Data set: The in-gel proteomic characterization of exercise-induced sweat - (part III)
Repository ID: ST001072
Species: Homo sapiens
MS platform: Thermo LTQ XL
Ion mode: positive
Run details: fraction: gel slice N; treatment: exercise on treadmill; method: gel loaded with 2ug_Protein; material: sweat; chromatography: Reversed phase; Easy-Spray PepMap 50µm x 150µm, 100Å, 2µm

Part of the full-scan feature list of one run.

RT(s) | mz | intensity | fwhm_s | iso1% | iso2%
478 | 544.885 | 3.2e4 | 280 | - | -
486 | 426.921 | 2.1e4 | 235 | - | -
524 | 558.925 | 3.2e4 | 257 | - | -
531 | 559.937 | 3.3e4 | 272 | - | -
546 | 562.973 | 2.6e4 | 167 | - | -
554 | 564.891 | 4.8e4 | 280 | - | -
569 | 540.914 | 9.1e4 | 257 | - | -
569 | 445.944 | 4.0e4 | 250 | - | -
622 | 444.932 | 3.8e4 | 250 | - | -
630 | 468.909 | 6.1e4 | 280 | 8 | -
630 | 446.928 | 5.4e4 | 265 | - | -
630 | 350.946 | 2.7e4 | 235 | - | -
637 | 792.857 | 3.8e4 | 257 | 19 | -
645 | 581.918 | 5.0e4 | 295 | - | -
645 | 870.845 | 2.1e4 | 159 | - | -
652 | 676.889 | 4.9e4 | 287 | - | -
652 | 716.882 | 2.5e4 | 242 | - | -
652 | 733.908 | 2.4e4 | 235 | - | -
652 | 602.890 | 2.2e4 | 205 | - | -
660 | 653.923 | 2.1e5 | 265 | 12 | -
660 | 539.930 | 2.1e5 | 272 | - | -
660 | 658.878 | 9.9e4 | 280 | - | -
660 | 557.941 | 6.0e4 | 272 | - | -
660 | 696.875 | 4.7e4 | 265 | - | -
660 | 966.829 | 3.7e4 | 257 | - | -
660 | 462.970 | 2.4e4 | 265 | - | -
660 | 443.948 | 2.3e4 | 280 | - | -
660 | 715.896 | 2.1e4 | 257 | - | -
668 | 923.877 | 1.4e5 | 257 | - | -
668 | 810.867 | 1.1e5 | 265 | - | -
668 | 809.884 | 8.9e4 | 257 | - | -
668 | 521.925 | 4.6e4 | 272 | - | -
668 | 693.915 | 4.3e4 | 280 | - | -
668 | 586.874 | 4.3e4 | 349 | - | -
668 | 906.850 | 2.9e4 | 257 | - | -
668 | 352.942 | 2.7e4 | 257 | - | -
668 | 941.885 | 2.3e4 | 242 | 71 | 51
668 | 652.944 | 2.1e4 | 280 | - | -
668 | 504.898 | 2.1e4 | 272 | - | -
675 | 670.949 | 2.0e5 | 280 | - | -
